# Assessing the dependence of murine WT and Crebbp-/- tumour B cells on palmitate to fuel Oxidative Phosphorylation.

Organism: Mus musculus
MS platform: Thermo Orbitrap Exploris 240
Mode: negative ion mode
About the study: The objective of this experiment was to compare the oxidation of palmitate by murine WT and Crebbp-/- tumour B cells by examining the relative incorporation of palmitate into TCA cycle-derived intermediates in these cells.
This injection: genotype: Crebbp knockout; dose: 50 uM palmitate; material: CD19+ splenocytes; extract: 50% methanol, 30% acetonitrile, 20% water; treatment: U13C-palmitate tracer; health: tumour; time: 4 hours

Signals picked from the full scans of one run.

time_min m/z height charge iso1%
3.11 312.011 6.7e4 - -
3.15 166.050 7.4e4 - -
3.17 79.957 1.1e5 - -
3.17 377.106 7.0e4 - -
3.19 168.025 6.8e5 - -
3.19 116.035 4.8e4 - -
3.19 170.020 4.0e4 - -
3.20 332.065 4.4e4 - -
3.22 527.133 5.0e4 - -
3.28 356.101 4.3e4 - -
3.28 225.044 4.0e4 - -
3.29 505.151 5.8e4 - -
3.31 166.060 7.0e4 - -
3.31 220.936 4.8e4 - -
3.34 79.957 1.1e5 - -
3.34 196.029 8.8e4 - -
3.36 181.051 5.4e5 1 10
3.36 106.041 1.5e5 - -
3.36 160.062 3.6e4 - -
3.39 74.025 1.4e5 - -
3.40 165.058 1.2e5 - -
3.42 79.957 9.2e4 - -
3.42 357.094 3.8e4 - -
3.43 98.025 6.4e5 - -
3.43 91.031 1.4e5 - -
3.43 297.058 7.5e4 - -
3.45 843.344 4.6e4 - -
3.47 343.063 9.5e4 - -
3.48 195.906 4.9e4 - -
3.50 166.057 1.9e5 - -
3.50 166.060 7.0e4 - -
3.51 228.205 3.9e4 - -
3.53 299.259 3.7e4 - -
3.54 106.041 1.3e5 - -
3.54 199.038 1.2e5 - -
3.62 156.964 1.8e5 - -
3.62 79.957 9.9e4 - -
3.64 338.037 8.0e4 - -
3.65 164.072 7.9e5 1 10
3.65 166.051 8.3e4 - -
3.65 147.045 6.5e4 - -
3.65 375.159 4.7e4 - -
3.67 166.050 7.2e4 - -
3.71 116.929 2.9e5 - -
3.71 165.058 1.2e5 - -
3.71 243.062 6.0e4 - -
3.71 314.140 3.6e4 - -
3.73 306.058 7.6e4 - -
3.76 445.202 5.3e4 - -
3.78 91.040 2.2e5 - -
3.78 141.020 3.9e4 - -
3.79 273.076 5.3e5 1 7
3.79 146.966 1.6e5 - -
3.79 189.004 4.4e4 - -
3.81 444.199 2.4e5 - -
3.81 484.164 8.7e4 - -
3.81 313.931 7.5e4 - -
3.82 235.954 1.9e5 - -
3.82 251.032 1.6e5 - -
3.82 165.058 1.1e5 - -
3.82 106.041 1.1e5 - -
3.82 339.927 4.8e4 - -
3.82 695.252 4.6e4 - -
3.84 98.025 6.0e5 - -
3.84 322.069 4.7e4 - -
3.84 462.120 4.2e4 - -
3.84 287.008 3.9e4 - -
3.88 116.035 4.2e4 - -
3.96 360.071 9.1e4 - -
3.96 141.021 3.6e4 - -
3.98 237.099 4.4e4 - -
3.98 190.016 4.1e4 - -
3.99 106.041 1.9e5 - -
3.99 152.002 1.4e5 - -
3.99 165.058 1.2e5 - -
4.02 194.906 7.1e5 - -
4.02 272.883 2.0e5 - -
4.02 195.906 1.1e5 - -
4.04 240.091 3.8e4 - -
4.05 259.073 3.9e5 1 10
4.05 426.135 1.9e5 - -
4.05 619.302 6.7e4 - -
4.05 708.260 6.7e4 - -
4.05 686.278 4.8e4 - -
4.05 630.130 4.6e4 - -
4.07 475.190 3.2e5 1 17
4.07 497.172 1.8e5 1 19
4.07 450.175 1.1e5 1 19
4.07 427.103 7.0e4 - -
4.07 470.161 6.4e4 - -
4.07 238.088 5.5e4 - -
4.07 515.030 4.9e4 - -
4.09 98.025 6.8e5 - -
4.09 659.267 1.9e5 1 28
4.09 237.085 1.0e5 - -
4.09 681.249 7.1e4 - -
4.09 437.053 6.4e4 - -
4.09 238.091 6.0e4 - -
4.09 299.092 5.5e4 - -
4.09 419.042 5.1e4 - -
4.09 870.355 5.1e4 - -
4.09 237.081 4.8e4 - -
4.10 489.034 7.2e4 - -
4.12 449.183 2.0e5 1 17
4.12 299.066 6.7e4 - -
4.15 388.116 4.7e4 - -
4.16 106.041 1.1e5 - -
4.19 116.929 4.2e5 - -
4.19 130.042 3.0e5 - -
4.19 224.028 4.6e4 - -
4.23 140.986 5.4e4 - -
4.23 150.017 4.5e4 - -
4.24 132.049 9.9e4 - -
4.24 550.211 6.6e4 - -
4.26 131.045 1.2e5 - -
4.26 317.079 1.1e5 - -
4.26 79.958 9.6e4 - -
4.26 133.052 4.3e4 - -
4.26 157.017 4.0e4 - -
4.27 302.001 4.2e5 1 9
4.27 339.123 2.9e5 1 18
4.27 155.010 7.1e4 - -
4.27 510.246 4.2e4 - -
4.29 379.978 3.7e4 - -
4.30 217.083 1.4e5 1 17
4.30 304.053 4.9e4 - -
4.33 165.058 1.2e5 - -
4.37 421.227 3.6e4 - -
4.52 165.058 1.1e5 - -
4.52 79.957 1.0e5 - -
4.52 624.284 7.3e4 - -
4.52 248.057 4.1e4 - -
4.54 270.102 2.3e5 - -
4.54 272.108 6.3e4 - -
4.57 215.129 4.4e4 - -
4.57 202.108 4.3e4 - -
4.58 176.010 8.6e4 - -
4.62 106.041 1.8e5 - -
4.62 187.072 6.1e4 - -
4.65 116.072 1.9e5 - -
4.65 74.025 1.5e5 - -
4.65 146.046 6.3e4 - -
4.66 124.991 2.6e5 - -
4.66 257.925 3.6e4 - -
4.68 272.883 1.8e5 - -
4.68 237.092 1.7e5 - -
4.68 195.906 1.6e5 - -
4.68 538.247 1.0e5 1 26
4.69 178.072 1.8e5 - -
4.69 283.133 6.8e4 - -
4.71 79.957 1.2e5 - -
4.71 262.145 4.0e4 - -
4.71 389.097 3.9e4 - -
4.71 125.036 3.8e4 - -
4.71 297.077 3.7e4 - -
4.72 403.183 7.8e4 - -
4.72 269.055 6.1e4 - -
4.74 233.078 3.7e5 1 11
4.74 143.046 1.5e5 - -
4.74 444.166 5.0e4 - -
4.77 189.040 3.3e5 1 7
4.77 296.074 2.6e5 - -
4.77 166.050 7.3e4 - -
4.77 209.024 5.1e4 - -
4.79 373.092 5.9e4 - -
4.80 166.057 1.6e5 - -
4.82 272.883 3.8e5 - -
4.82 195.906 2.3e5 - -
4.82 106.041 1.5e5 - -
4.82 166.059 6.5e4 - -
4.83 105.989 4.9e4 - -
4.85 430.993 4.9e4 - -
4.91 166.050 8.1e4 - -
4.91 166.051 6.6e4 - -
4.91 235.170 4.1e4 - -
4.92 322.009 2.0e5 - -
4.94 116.929 4.4e5 - -
4.94 148.044 3.4e5 - -
4.94 117.929 4.8e4 - -
4.96 359.131 6.0e4 - -
4.96 253.086 4.6e4 - -
4.97 165.058 1.2e5 - -
4.99 681.097 4.3e4 - -
5.00 96.977 1.1e5 - -
5.03 504.191 3.7e4 - -
5.08 106.041 1.4e5 - -
5.08 603.119 6.2e4 - -
5.10 165.058 1.1e5 - -
5.11 298.914 6.8e4 - -
5.11 356.101 4.7e4 - -
5.13 372.971 7.6e4 - -
5.13 312.972 5.4e4 - -
5.13 203.067 4.4e4 - -
5.13 335.902 4.1e4 - -
5.17 272.883 2.1e5 - -
5.17 195.906 1.3e5 - -
5.19 225.065 7.6e4 - -
5.19 137.036 6.4e4 - -
5.21 414.170 2.4e5 1 21
5.21 410.042 1.1e5 - -
5.21 392.126 5.1e4 - -
5.22 203.083 7.0e5 1 12
5.22 98.025 6.1e5 - -
5.22 625.258 7.3e4 1 35
5.24 377.048 4.3e4 - -
5.25 357.094 3.6e4 - -
5.27 399.124 7.2e4 - -
5.27 115.007 4.3e4 - -
5.28 358.142 5.0e4 - -
5.32 272.883 4.3e5 - -
5.32 195.906 2.8e5 - -
5.33 116.929 5.1e5 - -
5.33 79.957 1.1e5 - -
5.33 183.082 9.9e4 - -
5.33 184.109 5.8e4 - -
5.35 97.041 4.7e4 - -
5.36 106.041 1.5e5 - -
5.36 166.050 7.8e4 - -
5.36 411.090 5.7e4 - -
5.38 380.186 7.3e4 - -
5.41 470.009 1.4e5 - -
5.41 491.991 6.5e4 - -
5.41 242.078 5.6e4 - -
5.44 272.883 2.3e5 - -
5.44 166.059 7.7e4 - -
5.44 192.911 4.9e4 - -
5.47 157.123 6.5e5 - -
5.47 421.168 2.2e5 - -
5.47 250.037 2.0e5 - -
5.47 301.023 3.6e4 - -
5.49 632.256 2.2e5 - -
5.50 290.029 8.5e4 - -
5.50 225.044 3.8e4 - -
5.52 76.970 3.2e5 - -
5.52 173.057 1.2e5 - -
5.52 166.051 7.7e4 - -
5.52 175.064 7.7e4 - -
5.52 469.012 4.2e4 - -
5.55 392.031 7.4e4 - -
5.56 243.062 5.5e4 - -
5.59 499.146 3.7e4 - -
5.63 610.212 4.4e4 - -
5.63 422.172 3.8e4 - -
5.64 272.019 1.0e5 - -
5.66 79.957 1.1e5 - -
5.66 236.005 5.4e4 - -
5.66 395.090 5.4e4 - -
5.67 272.883 2.1e5 - -
5.67 527.133 5.4e4 - -
5.67 270.098 3.7e4 - -
5.69 173.958 8.8e4 - -
5.69 255.060 4.1e4 - -
5.70 143.046 3.6e5 - -
5.70 125.036 5.9e4 - -
5.70 371.077 4.8e4 - -
5.70 405.082 4.3e4 - -
5.72 296.074 7.1e5 1 11
5.72 116.072 2.7e5 - -
5.72 373.092 2.0e5 1 16
5.72 195.906 1.7e5 - -
5.72 444.166 8.5e4 - -
5.72 86.000 5.7e4 - -
5.73 403.183 1.7e5 1 22
5.73 269.055 7.9e4 - -
5.73 240.088 4.1e4 - -
5.75 343.063 2.2e5 - -
5.75 154.947 1.5e5 - -
5.75 170.102 8.1e4 - -
5.75 350.095 6.0e4 - -
5.75 358.207 4.7e4 - -
5.75 207.050 3.9e4 - -
5.77 235.954 1.1e5 - -
5.77 335.210 7.9e4 - -
5.78 254.015 1.5e5 - -
5.78 298.087 1.3e5 - -
5.78 123.116 9.3e4 - -
5.78 208.043 3.9e4 - -
5.80 206.047 5.5e5 - -
5.80 136.991 1.3e5 - -
5.81 313.931 4.5e4 - -
5.83 315.002 1.7e5 - -
5.83 174.955 6.3e4 - -
5.83 312.011 6.1e4 - -
5.83 235.121 4.1e4 - -
5.84 313.004 1.7e5 - -
5.84 165.058 1.1e5 - -
5.84 366.035 6.6e4 - -
5.84 164.035 5.5e4 - -
5.84 122.968 4.0e4 - -
5.87 80.917 7.4e5 - -
5.87 116.929 5.2e5 - -
5.87 166.023 3.7e4 - -
5.89 355.098 3.6e5 - -
5.89 166.051 8.1e4 - -
5.91 200.023 6.1e4 - -
5.92 140.919 2.0e5 - -
5.92 142.917 1.9e5 - -
5.92 302.683 6.1e4 - -
5.94 252.884 4.0e5 - -
5.94 332.859 9.6e4 - -
5.94 330.861 9.3e4 - -
5.94 304.680 8.2e4 - -
5.94 306.678 6.3e4 - -
5.94 253.884 4.7e4 - -
5.94 843.344 4.7e4 - -
5.94 255.882 4.1e4 - -
5.94 224.763 3.7e4 - -
5.94 267.962 3.6e4 - -
5.95 254.882 4.1e5 - -
5.95 292.005 1.5e5 - -
5.95 379.138 9.0e4 - -
5.95 463.127 8.7e4 - -
5.95 269.961 5.1e4 - -
5.95 222.765 4.7e4 - -
5.97 270.946 3.7e5 1 7
5.97 461.129 8.7e4 - -
5.97 288.058 8.1e4 - -
5.97 505.151 6.9e4 - -
5.97 252.935 4.6e4 - -
5.98 290.007 1.5e5 - -
6.00 166.057 1.7e5 - -
6.00 151.061 1.3e5 - -
6.00 166.060 4.3e4 - -
6.00 333.012 3.7e4 - -
6.01 633.260 5.8e4 - -
6.01 654.238 5.7e4 - -
6.03 139.007 3.8e5 - -
6.04 165.019 3.1e5 - -
6.04 165.058 1.2e5 - -
6.04 118.051 7.9e4 - -
6.04 303.100 5.4e4 - -
6.04 191.035 4.7e4 - -
6.04 99.028 4.3e4 - -
6.06 288.021 1.5e5 - -
6.06 118.069 4.7e4 - -
6.08 325.144 1.7e5 1 13
6.08 116.063 1.5e5 - -
6.08 115.059 1.4e5 - -
6.08 117.066 6.9e4 - -
6.08 343.092 4.1e4 - -
6.08 130.023 3.6e4 - -
6.09 90.971 6.0e4 - -
6.12 201.113 3.6e4 - -
6.17 165.058 1.2e5 - -
6.17 166.059 6.6e4 - -
6.17 166.066 3.9e4 - -
6.18 308.057 1.1e5 - -
6.20 224.013 3.6e5 - -
6.20 435.101 9.3e4 - -
6.20 264.005 5.1e4 - -
6.20 437.098 4.3e4 - -
6.22 197.808 4.1e5 - -
6.22 226.010 1.0e5 - -
6.22 255.822 5.8e4 - -
6.23 281.972 4.2e4 - -
6.25 170.833 5.5e5 - -
6.25 191.020 5.0e5 - -
6.25 208.986 3.7e5 1 9
6.25 172.830 2.9e5 1 12
6.25 167.837 2.8e5 - -
6.25 173.829 4.9e4 - -
6.25 542.007 4.0e4 - -
6.25 169.052 3.8e4 - -
6.26 168.836 3.6e5 - -
6.26 169.834 2.5e5 - -
6.26 294.993 2.0e5 - -
6.26 300.039 1.4e5 - -
6.26 189.004 5.4e4 - -
6.26 326.125 5.0e4 - -
6.26 74.962 4.3e4 - -
6.28 195.811 4.2e5 - -
6.28 419.177 2.6e5 - -
6.28 199.805 2.6e5 - -
6.28 668.233 2.1e5 - -
6.28 310.130 1.6e5 - -
6.28 140.072 1.4e5 - -
6.28 172.832 1.0e5 - -
6.28 422.159 8.2e4 - -
6.28 329.124 7.7e4 - -
6.28 171.833 6.8e4 - -
6.28 244.119 6.3e4 - -
6.28 786.147 6.0e4 - -
6.28 217.072 5.0e4 - -
6.28 179.035 4.9e4 - -
6.28 203.056 4.9e4 - -
6.28 201.802 4.6e4 - -
6.28 327.109 4.4e4 - -
6.28 217.108 4.1e4 - -
6.28 201.040 3.9e4 - -
6.28 132.900 3.6e4 - -
6.29 457.145 6.4e5 - -
6.29 226.013 1.9e5 - -
6.29 268.901 9.1e4 - -
6.29 206.031 5.8e4 - -
6.29 256.059 5.7e4 - -
6.29 176.826 4.7e4 - -
6.29 192.023 4.2e4 - -
6.29 259.082 4.1e4 - -
6.29 191.056 3.8e4 - -
6.31 157.123 5.0e5 - -
